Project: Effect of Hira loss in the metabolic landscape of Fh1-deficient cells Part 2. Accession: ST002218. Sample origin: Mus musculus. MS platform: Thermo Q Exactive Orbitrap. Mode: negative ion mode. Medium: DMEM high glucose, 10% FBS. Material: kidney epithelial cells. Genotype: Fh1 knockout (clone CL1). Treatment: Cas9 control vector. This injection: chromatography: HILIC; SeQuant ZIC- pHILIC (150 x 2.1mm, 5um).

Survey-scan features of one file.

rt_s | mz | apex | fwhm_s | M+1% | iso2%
575 | 306.067 | 4.3e5 | 19 | - | -
575 | 749.082 | 3.9e5 | 9 | 28 | 39
575 | 123.994 | 3.4e5 | 15 | - | -
575 | 297.047 | 1.7e5 | 114 | - | -
575 | 243.985 | 1.4e5 | 14 | - | -
575 | 320.092 | 1.0e5 | 7 | - | -
575 | 123.894 | 9.9e4 | 11 | - | -
575 | 221.150 | 9.4e4 | 15 | - | -
575 | 141.056 | 7.6e4 | 11 | - | -
576 | 286.061 | 3.3e5 | 12 | - | -
576 | 217.048 | 1.9e5 | 7 | - | -
576 | 374.037 | 1.5e5 | 6 | - | -
576 | 97.030 | 1.0e5 | 9 | - | -
576 | 149.061 | 8.2e4 | 51 | - | -
577 | 305.075 | 8.7e5 | 19 | - | -
577 | 79.958 | 6.6e5 | 16 | - | -
577 | 85.030 | 6.5e5 | 36 | - | -
577 | 756.156 | 2.1e5 | 11 | - | -
577 | 755.137 | 1.7e5 | 6 | - | -
577 | 881.168 | 1.5e5 | 9 | - | -
577 | 880.153 | 9.8e4 | 4 | - | -
579 | 125.004 | 8.1e5 | 12 | - | -
579 | 631.141 | 4.4e5 | 10 | 27 | -
579 | 245.114 | 3.9e5 | 16 | - | -
579 | 79.957 | 3.4e5 | 12 | - | -
579 | 630.121 | 3.0e5 | 9 | - | -
579 | 106.981 | 2.0e5 | 16 | - | -
579 | 164.000 | 1.5e5 | 9 | - | -
579 | 327.099 | 1.0e5 | 5 | - | -
580 | 89.044 | 6.1e5 | 6 | - | -
580 | 84.009 | 5.4e5 | 104 | - | -
580 | 124.022 | 4.7e5 | 14 | - | -
580 | 123.995 | 4.0e5 | 7 | - | -
580 | 505.107 | 3.2e5 | 9 | - | -
580 | 122.033 | 1.6e5 | 34 | - | -
580 | 112.986 | 1.4e5 | 38 | - | -
580 | 123.987 | 1.3e5 | 11 | - | -
581 | 140.072 | 9.2e5 | 86 | 11 | -
581 | 506.125 | 8.1e5 | 10 | 15 | -
581 | 328.117 | 2.9e5 | 14 | - | -
581 | 124.044 | 2.7e5 | 9 | - | -
581 | 268.104 | 2.4e5 | 9 | - | -
581 | 201.077 | 1.8e5 | 89 | - | -
581 | 249.150 | 1.8e5 | 205 | - | -
581 | 90.045 | 1.3e5 | 9 | - | -
581 | 346.128 | 1.2e5 | 12 | - | -
581 | 887.224 | 1.2e5 | 11 | - | -
581 | 511.161 | 1.2e5 | 6 | - | -
581 | 219.185 | 1.2e5 | 40 | - | -
581 | 636.176 | 8.9e4 | 5 | - | -
582 | 310.126 | 8.3e5 | 11 | 14 | -
582 | 436.159 | 6.8e5 | 12 | 23 | -
582 | 637.196 | 2.9e5 | 10 | - | -
582 | 135.045 | 2.7e5 | 175 | - | -
582 | 114.056 | 1.9e5 | 145 | - | -
582 | 762.210 | 1.7e5 | 7 | - | -
582 | 123.997 | 1.6e5 | 20 | - | -
582 | 124.122 | 1.6e5 | 45 | - | -
582 | 306.087 | 1.5e5 | 16 | - | -
582 | 124.029 | 1.3e5 | 10 | - | -
582 | 205.160 | 1.2e5 | 41 | - | -
582 | 125.061 | 1.2e5 | 7 | - | -
582 | 78.957 | 1.2e5 | 5 | - | -
582 | 149.097 | 1.1e5 | 79 | - | -
582 | 96.977 | 8.4e4 | 15 | - | -
582 | 768.264 | 8.3e4 | 8 | - | -
584 | 112.052 | 5.9e5 | 82 | - | -
584 | 184.061 | 4.2e5 | 85 | - | -
584 | 304.062 | 3.0e5 | 12 | - | -
584 | 189.077 | 2.3e5 | 26 | - | -
584 | 341.150 | 2.1e5 | 18 | - | -
584 | 241.145 | 2.0e5 | 35 | - | -
584 | 364.092 | 2.0e5 | 11 | - | -
584 | 86.025 | 1.8e5 | 45 | - | -
584 | 136.052 | 1.2e5 | 29 | - | -
584 | 135.082 | 1.1e5 | 35 | - | -
584 | 199.134 | 1.0e5 | 39 | - | -
584 | 152.044 | 1.0e5 | 9 | - | -
584 | 692.244 | 9.1e4 | 4 | - | -
584 | 286.138 | 8.6e4 | 17 | - | -
584 | 299.102 | 8.5e4 | 13 | - | -
584 | 131.059 | 7.7e4 | 8 | - | -
585 | 302.101 | 8.8e5 | 16 | 11 | -
585 | 316.117 | 5.2e5 | 14 | - | -
585 | 230.020 | 4.1e5 | 16 | - | -
585 | 300.086 | 2.5e5 | 14 | - | -
585 | 763.230 | 2.2e5 | 10 | 24 | -
585 | 159.066 | 1.9e5 | 41 | - | -
585 | 89.038 | 1.0e5 | 11 | - | -
585 | 376.138 | 9.9e4 | 8 | - | -
585 | 253.988 | 9.6e4 | 33 | - | -
585 | 124.040 | 9.2e4 | 9 | - | -
585 | 131.072 | 8.5e4 | 8 | - | -
585 | 442.125 | 8.1e4 | 10 | - | -
585 | 245.103 | 7.5e4 | 24 | - | -
586 | 348.087 | 4.3e5 | 12 | - | -
586 | 202.084 | 3.8e5 | 12 | - | -
586 | 152.996 | 2.8e5 | 13 | - | -
586 | 181.027 | 2.4e5 | 13 | - | -
586 | 769.285 | 2.3e5 | 10 | 30 | -
586 | 643.250 | 1.9e5 | 9 | - | -
586 | 294.070 | 1.7e5 | 13 | - | -
586 | 412.169 | 1.5e5 | 15 | - | -
586 | 303.096 | 1.5e5 | 13 | - | -
586 | 277.059 | 1.3e5 | 11 | - | -
586 | 345.143 | 1.1e5 | 6 | - | -
586 | 258.038 | 9.5e4 | 10 | - | -
586 | 894.299 | 9.2e4 | 5 | - | -
586 | 262.145 | 8.1e4 | 33 | - | -
586 | 321.050 | 7.9e4 | 14 | - | -
586 | 183.139 | 7.5e4 | 36 | - | -
587 | 73.030 | 6.0e5 | 5 | - | -
587 | 428.110 | 6.0e5 | 11 | 15 | -
587 | 292.073 | 4.1e5 | 15 | - | -
587 | 638.216 | 3.7e5 | 14 | 35 | -
587 | 513.199 | 3.5e5 | 10 | 18 | -
587 | 575.199 | 3.5e5 | 13 | - | -
587 | 644.269 | 3.4e5 | 9 | 19 | -
587 | 137.036 | 2.4e5 | 33 | - | -
587 | 213.017 | 2.4e5 | 12 | - | -
587 | 125.001 | 1.9e5 | 14 | - | -
587 | 170.082 | 1.5e5 | 31 | - | -
587 | 78.958 | 1.3e5 | 16 | - | -
587 | 167.011 | 1.1e5 | 12 | - | -
587 | 79.526 | 9.1e4 | 10 | - | -
587 | 693.263 | 8.7e4 | 9 | - | -
587 | 136.040 | 7.9e4 | 29 | - | -
587 | 303.145 | 7.6e4 | 38 | - | -
589 | 162.077 | 2.8e5 | 11 | - | -
589 | 78.959 | 2.0e5 | 13 | - | -
589 | 192.988 | 1.7e5 | 15 | - | -
589 | 895.317 | 1.3e5 | 11 | - | -
589 | 227.093 | 1.3e5 | 35 | - | -
589 | 93.019 | 1.3e5 | 41 | - | -
589 | 180.067 | 1.0e5 | 30 | - | -
589 | 775.339 | 8.8e4 | 6 | - | -
589 | 219.167 | 8.2e4 | 29 | - | -
590 | 411.166 | 8.2e5 | 16 | - | -
590 | 155.059 | 3.8e5 | 24 | - | -
590 | 110.072 | 2.7e5 | 25 | - | -
590 | 215.093 | 1.9e5 | 41 | - | -
590 | 214.071 | 1.3e5 | 61 | - | -
590 | 592.199 | 1.0e5 | 18 | - | -
590 | 341.120 | 1.0e5 | 11 | - | -
590 | 100.004 | 8.6e4 | 13 | - | -
590 | 264.161 | 7.8e4 | 31 | - | -
591 | 228.064 | 7.4e4 | 8 | - | -
592 | 112.052 | 4.5e5 | 45 | - | -
592 | 423.158 | 2.9e5 | 14 | - | -
592 | 93.046 | 2.4e5 | 26 | - | -
592 | 668.269 | 1.4e5 | 10 | - | -
592 | 126.056 | 7.8e4 | 30 | - | -
592 | 340.078 | 7.7e4 | 6 | - | -
592 | 394.147 | 7.4e4 | 13 | - | -
592 | 407.081 | 7.3e4 | 13 | - | -
594 | 309.132 | 8.6e5 | 21 | 11 | -
594 | 154.056 | 2.5e5 | 25 | - | -
594 | 127.051 | 1.7e5 | 14 | - | -
594 | 131.046 | 1.4e5 | 18 | - | -
594 | 154.081 | 9.9e4 | 15 | - | -
594 | 154.071 | 7.9e4 | 11 | - | -
595 | 282.065 | 2.1e5 | 20 | - | -
595 | 336.142 | 1.6e5 | 19 | - | -
595 | 119.071 | 8.8e4 | 30 | - | -
595 | 94.993 | 7.7e4 | 25 | - | -
596 | 73.030 | 6.1e5 | 40 | - | -
596 | 301.059 | 1.8e5 | 15 | - | -
596 | 95.980 | 1.0e5 | 31 | - | -
596 | 512.112 | 8.0e4 | 8 | - | -
596 | 217.058 | 7.4e4 | 24 | - | -
597 | 288.120 | 4.3e5 | 10 | 13 | -
597 | 354.073 | 1.7e5 | 19 | - | -
597 | 331.114 | 1.2e5 | 18 | - | -
597 | 428.216 | 9.8e4 | 19 | - | -
597 | 154.082 | 9.3e4 | 16 | - | -
597 | 542.168 | 8.0e4 | 8 | - | -
597 | 622.219 | 7.9e4 | 6 | - | -
599 | 365.116 | 5.1e5 | 10 | 10 | -
599 | 217.030 | 3.7e5 | 5 | - | -
599 | 134.895 | 1.7e5 | 9 | - | -
599 | 217.048 | 1.2e5 | 11 | - | -
599 | 246.057 | 1.0e5 | 9 | - | -
599 | 311.099 | 7.8e4 | 30 | - | -
599 | 348.098 | 7.7e4 | 13 | - | -
599 | 261.064 | 7.4e4 | 11 | - | -
600 | 154.057 | 1.7e5 | 25 | - | -
600 | 576.204 | 1.3e5 | 11 | - | -
600 | 169.123 | 9.9e4 | 40 | - | -
601 | 231.099 | 7.4e5 | 13 | 11 | -
601 | 285.064 | 4.4e5 | 13 | 12 | -
601 | 100.986 | 2.1e5 | 29 | - | -
601 | 255.009 | 2.0e5 | 11 | - | -
601 | 496.118 | 1.2e5 | 9 | - | -
601 | 240.144 | 9.6e4 | 36 | - | -
601 | 170.102 | 8.2e4 | 26 | - | -
601 | 416.066 | 7.6e4 | 8 | - | -
602 | 239.014 | 6.4e5 | 10 | - | -
602 | 290.092 | 4.5e5 | 11 | - | -
602 | 450.103 | 2.7e5 | 9 | - | -
602 | 378.098 | 1.7e5 | 11 | - | -
